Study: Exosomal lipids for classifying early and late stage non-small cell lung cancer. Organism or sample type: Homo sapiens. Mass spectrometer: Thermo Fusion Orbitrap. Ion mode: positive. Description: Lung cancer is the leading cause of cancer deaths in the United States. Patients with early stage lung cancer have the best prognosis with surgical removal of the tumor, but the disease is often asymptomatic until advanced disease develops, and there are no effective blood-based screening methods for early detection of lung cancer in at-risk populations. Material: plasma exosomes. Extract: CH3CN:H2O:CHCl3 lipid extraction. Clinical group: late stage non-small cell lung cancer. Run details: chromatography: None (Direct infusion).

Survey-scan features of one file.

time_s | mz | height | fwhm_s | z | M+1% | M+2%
300 | 1214.465 | 1.2e5 | 43 | - | - | -
305 | 582.461 | 5.6e4 | 65 | - | - | -
311 | 550.218 | 5.8e4 | 70 | - | - | -
316 | 624.847 | 8.5e4 | 285 | - | - | -
316 | 823.679 | 6.6e4 | 81 | - | - | -
316 | 274.274 | 5.1e4 | 54 | - | - | -
321 | 566.889 | 2.7e5 | 248 | - | - | -
321 | 770.851 | 7.9e4 | 108 | - | - | -
321 | 897.729 | 7.9e4 | 27 | - | - | -
321 | 217.107 | 6.9e4 | 242 | - | - | -
321 | 722.681 | 5.7e4 | 38 | - | - | -
332 | 410.472 | 5.6e4 | 151 | - | - | -
337 | 689.563 | 5.8e4 | 75 | - | - | -
343 | 447.117 | 7.5e4 | 145 | - | - | -
343 | 269.175 | 6.7e4 | 118 | - | - | -
343 | 892.739 | 6.0e4 | 92 | - | - | -
343 | 549.507 | 5.8e4 | 59 | - | - | -
343 | 835.757 | 5.2e4 | 75 | - | - | -
343 | 732.609 | 5.0e4 | 48 | - | - | -
348 | 462.147 | 7.7e5 | 167 | 1 | 29 | -
348 | 761.588 | 5.6e5 | 205 | - | - | -
348 | 820.739 | 3.3e5 | 280 | - | - | -
348 | 822.754 | 1.9e5 | 65 | - | - | -
348 | 879.820 | 1.1e5 | 140 | - | - | -
348 | 926.817 | 1.1e5 | 102 | - | - | -
348 | 429.089 | 8.1e4 | 135 | - | - | -
348 | 271.154 | 7.4e4 | 388 | - | - | -
348 | 188.128 | 7.2e4 | 129 | - | - | -
348 | 1022.770 | 6.7e4 | 102 | - | - | -
348 | 812.672 | 6.0e4 | 43 | - | - | -
348 | 239.091 | 5.9e4 | 32 | - | - | -
354 | 907.772 | 1.4e5 | 129 | - | - | -
354 | 420.885 | 5.8e4 | 48 | - | - | -
359 | 790.692 | 7.8e4 | 118 | - | - | -
359 | 352.246 | 6.1e4 | 54 | - | - | -
359 | 648.577 | 6.0e4 | 75 | - | - | -
364 | 843.727 | 5.4e4 | 65 | - | - | -
364 | 490.322 | 5.4e4 | 65 | - | - | -
370 | 767.534 | 6.4e4 | 151 | - | - | -
370 | 469.329 | 5.5e4 | 32 | - | - | -
375 | 296.258 | 5.1e4 | 43 | - | - | -
381 | 869.742 | 6.6e4 | 307 | - | - | -
381 | 856.745 | 5.7e4 | 54 | - | - | -
386 | 739.650 | 6.9e4 | 27 | - | - | -
386 | 592.390 | 6.2e4 | 54 | - | - | -
386 | 687.442 | 6.1e4 | 75 | - | - | -
386 | 769.594 | 5.6e4 | 32 | - | - | -
386 | 274.274 | 5.4e4 | 70 | - | - | -
386 | 850.698 | 5.3e4 | 48 | - | - | -
386 | 930.848 | 5.2e4 | 32 | - | - | -
391 | 822.754 | 1.6e5 | 38 | - | - | -
391 | 282.204 | 6.2e4 | 151 | - | - | -
391 | 770.851 | 5.5e4 | 43 | - | - | -
397 | 897.730 | 1.1e5 | 38 | - | - | -
397 | 310.238 | 6.2e4 | 129 | - | - | -
397 | 732.554 | 6.1e4 | 43 | - | - | -
397 | 302.269 | 6.0e4 | 102 | - | - | -
397 | 768.554 | 5.7e4 | 43 | - | - | -
402 | 488.872 | 7.3e4 | 118 | - | - | -
407 | 173.449 | 1.4e5 | 92 | - | - | -
407 | 773.588 | 5.8e4 | 108 | - | - | -
407 | 685.203 | 5.7e4 | 92 | - | - | -
413 | 258.170 | 5.6e4 | 54 | - | - | -
418 | 905.757 | 2.9e5 | 151 | - | - | -
418 | 271.274 | 7.5e4 | 345 | - | - | -
418 | 388.342 | 6.8e4 | 172 | - | - | -
418 | 821.663 | 6.2e4 | 65 | - | - | -
418 | 899.802 | 6.1e4 | 48 | - | - | -
424 | 1329.065 | 5.9e4 | 38 | - | - | -
424 | 1329.217 | 5.6e4 | 102 | - | - | -
429 | 822.754 | 1.8e5 | 65 | - | - | -
429 | 463.150 | 8.6e4 | 404 | - | - | -
429 | 547.403 | 6.4e4 | 86 | - | - | -
429 | 694.496 | 6.4e4 | 113 | - | - | -
434 | 562.343 | 6.2e4 | 102 | - | - | -
434 | 1001.791 | 6.2e4 | 124 | - | - | -
434 | 759.587 | 5.6e4 | 27 | - | - | -
451 | 404.329 | 1.5e6 | 48 | 1 | 25 | 35
451 | 432.360 | 9.1e5 | 43 | 1 | 29 | 30
451 | 426.311 | 6.5e5 | 48 | - | - | -
451 | 454.342 | 5.4e5 | 54 | 1 | 31 | 33
451 | 390.313 | 4.7e5 | 48 | 1 | 29 | 33
451 | 368.352 | 2.4e5 | 43 | - | - | -
451 | 408.279 | 2.2e5 | 48 | - | - | -
451 | 428.308 | 2.2e5 | 43 | - | - | -
451 | 319.300 | 1.8e5 | 43 | - | - | -
451 | 410.277 | 1.5e5 | 48 | - | - | -
451 | 442.285 | 1.5e5 | 38 | - | - | -
451 | 372.303 | 1.4e5 | 38 | - | - | -
451 | 470.316 | 1.3e5 | 38 | - | - | -
451 | 396.384 | 1.1e5 | 48 | - | - | -
451 | 390.334 | 9.8e4 | 38 | - | - | -
451 | 1057.916 | 9.6e4 | 118 | - | - | -
451 | 565.502 | 9.5e4 | 75 | - | - | -
451 | 580.494 | 9.5e4 | 162 | - | - | -
451 | 237.148 | 9.1e4 | 409 | - | - | -
451 | 585.428 | 8.5e4 | 81 | - | - | -
451 | 348.266 | 8.5e4 | 38 | - | - | -
451 | 384.223 | 7.6e4 | 409 | - | - | -
451 | 239.091 | 7.6e4 | 86 | - | - | -
